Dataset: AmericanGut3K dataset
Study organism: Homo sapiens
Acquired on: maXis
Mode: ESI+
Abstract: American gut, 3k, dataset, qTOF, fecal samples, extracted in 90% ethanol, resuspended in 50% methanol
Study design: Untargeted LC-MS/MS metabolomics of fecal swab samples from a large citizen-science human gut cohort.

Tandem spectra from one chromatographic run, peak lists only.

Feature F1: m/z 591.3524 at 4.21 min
- top, above 50% of base peak: 278.189
- high, 15-50%: 233.132	279.194
- mid, 4-15%: 155.088	179.081	191.086	204.092	205.100
- low, below 4%: 178.062	216.098	279.115	386.978	522.060	573.359

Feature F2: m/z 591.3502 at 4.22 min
- top, above 50% of base peak: 278.189
- high, 15-50%: 279.194
- mid, 4-15%: 191.085	205.098	233.132
- low, below 4%: 117.068	203.088	234.133	280.179

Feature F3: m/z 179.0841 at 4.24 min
- top, above 50% of base peak: 179.084
- mid, 4-15%: 143.082	152.064	154.935	167.063

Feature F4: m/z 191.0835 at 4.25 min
- top, above 50% of base peak: 191.084
- mid, 4-15%: 130.886	165.071	167.946	188.062	189.066
- low, below 4%: 167.972	175.970	178.074

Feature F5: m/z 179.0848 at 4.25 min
- top, above 50% of base peak: 179.085
- high, 15-50%: 119.048
- mid, 4-15%: 105.063	118.915	119.033	146.015	150.011	176.059

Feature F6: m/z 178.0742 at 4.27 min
- top, above 50% of base peak: 178.075
- mid, 4-15%: 98.066	118.918	119.048	158.960	159.970	161.098	176.064

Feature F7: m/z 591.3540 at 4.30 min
- top, above 50% of base peak: 278.190
- high, 15-50%: 233.135
- mid, 4-15%: 279.192
- low, below 4%: 117.070	191.085	192.086	193.103	207.119	278.140	280.198

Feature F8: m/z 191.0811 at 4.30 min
- top, above 50% of base peak: 165.066	168.918	189.071
- high, 15-50%: 120.908	131.971	151.945	188.056

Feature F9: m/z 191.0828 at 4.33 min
- top, above 50% of base peak: 191.084
- mid, 4-15%: 102.065	119.049	143.086	165.065	178.986	189.073
- low, below 4%: 167.970	188.915

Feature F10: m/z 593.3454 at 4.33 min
- top, above 50% of base peak: 278.190
- high, 15-50%: 279.193
- mid, 4-15%: 155.085	179.085	191.088	233.133
- low, below 4%: 190.083	200.099	207.114	221.077	233.200	263.012	278.150	279.124

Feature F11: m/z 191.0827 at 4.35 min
- top, above 50% of base peak: 191.084
- high, 15-50%: 189.073
- mid, 4-15%: 106.940	148.993
- low, below 4%: 128.059	131.085	165.065

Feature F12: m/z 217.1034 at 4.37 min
- top, above 50% of base peak: 217.101
- high, 15-50%: 203.086
- mid, 4-15%: 166.946	187.082	189.070	199.058	202.075	204.937

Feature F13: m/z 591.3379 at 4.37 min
- top, above 50% of base peak: 278.188
- high, 15-50%: 279.193
- mid, 4-15%: 204.095	233.131	234.136
- low, below 4%: 179.082	193.100	205.102	218.111	253.888	280.191	516.041

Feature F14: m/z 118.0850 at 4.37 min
- top, above 50% of base peak: 118.085
- mid, 4-15%: 91.053
- low, below 4%: 94.944

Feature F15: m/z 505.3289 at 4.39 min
- top, above 50% of base peak: 143.048	225.135	278.191	378.082	429.252
- high, 15-50%: 116.003	175.021	322.022	340.808	408.878	458.960	460.021	462.004	481.365

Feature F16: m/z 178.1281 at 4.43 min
- top, above 50% of base peak: 119.051
- high, 15-50%: 164.936	172.976	173.062

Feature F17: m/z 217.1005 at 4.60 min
- top, above 50% of base peak: 133.925	151.937	152.899	169.990	179.987

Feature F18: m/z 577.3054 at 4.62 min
- top, above 50% of base peak: 278.188
- high, 15-50%: 279.193
- mid, 4-15%: 169.145	193.093	218.121	232.124	233.130	234.134	268.097	287.037	322.105	353.035	376.087	417.260

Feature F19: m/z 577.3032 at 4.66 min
- top, above 50% of base peak: 278.189
- high, 15-50%: 279.200
- mid, 4-15%: 170.106	189.068	190.070	205.101	234.135	278.159	338.215	379.147	402.138	501.003	501.271	561.018

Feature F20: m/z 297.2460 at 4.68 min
- top, above 50% of base peak: 268.096
- high, 15-50%: 184.112	212.109
- mid, 4-15%: 173.009	182.157	183.103	198.084	212.072	229.075	241.088	261.178	279.226	284.873	286.109

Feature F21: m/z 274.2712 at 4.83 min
- top, above 50% of base peak: 274.274
- mid, 4-15%: 106.083	134.973	139.113	155.972	256.259	264.185

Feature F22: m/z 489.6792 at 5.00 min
- top, above 50% of base peak: 342.118	489.679
- high, 15-50%: 268.096	316.085	328.101	333.113
- mid, 4-15%: 184.111	212.107	269.099	298.074	314.086	334.096	343.120	388.106

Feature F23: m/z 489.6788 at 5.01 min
- top, above 50% of base peak: 268.096	342.117	489.679
- high, 15-50%: 316.086	328.102	333.114	334.095
- mid, 4-15%: 184.111	212.105	269.100	298.075	314.086	319.098	388.105

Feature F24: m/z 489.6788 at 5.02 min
- top, above 50% of base peak: 489.679
- high, 15-50%: 268.096	328.101	333.112	342.117
- mid, 4-15%: 184.112	212.106	269.099	298.075	314.086	316.086	319.099	334.097	343.120

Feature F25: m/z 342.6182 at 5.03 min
- top, above 50% of base peak: 268.096	341.098
- high, 15-50%: 184.111
- mid, 4-15%: 185.116	212.106	269.097	327.086	333.110
- low, below 4%: 270.104	286.105	296.047	328.090	332.055	334.096

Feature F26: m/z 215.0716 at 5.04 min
- top, above 50% of base peak: 107.069	113.963	131.975	141.894	153.198	204.063	215.068
- high, 15-50%: 154.056	156.084	180.792	186.123	200.030	213.068	213.152

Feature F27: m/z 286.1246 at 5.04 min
- top, above 50% of base peak: 268.097
- high, 15-50%: 269.093
- mid, 4-15%: 115.074	178.167	184.111	212.105	270.102	284.231
- low, below 4%: 267.983

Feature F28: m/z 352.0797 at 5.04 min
- top, above 50% of base peak: 342.118
- high, 15-50%: 268.097	316.086	328.101	333.112	334.096
- mid, 4-15%: 184.112	212.107	269.100	280.064	298.075	314.086	319.097	343.120

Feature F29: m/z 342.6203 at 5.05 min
- top, above 50% of base peak: 268.096	341.099
- high, 15-50%: 184.113
- mid, 4-15%: 185.116	212.105	269.099	316.080	333.116	333.317
- low, below 4%: 213.111	328.103	329.077	332.058	334.102

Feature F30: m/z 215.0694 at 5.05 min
- top, above 50% of base peak: 212.106	215.071
- high, 15-50%: 100.942	111.965	113.970	131.926	131.975	184.105	190.026	192.968	196.116	200.036	213.074
- mid, 4-15%: 196.927
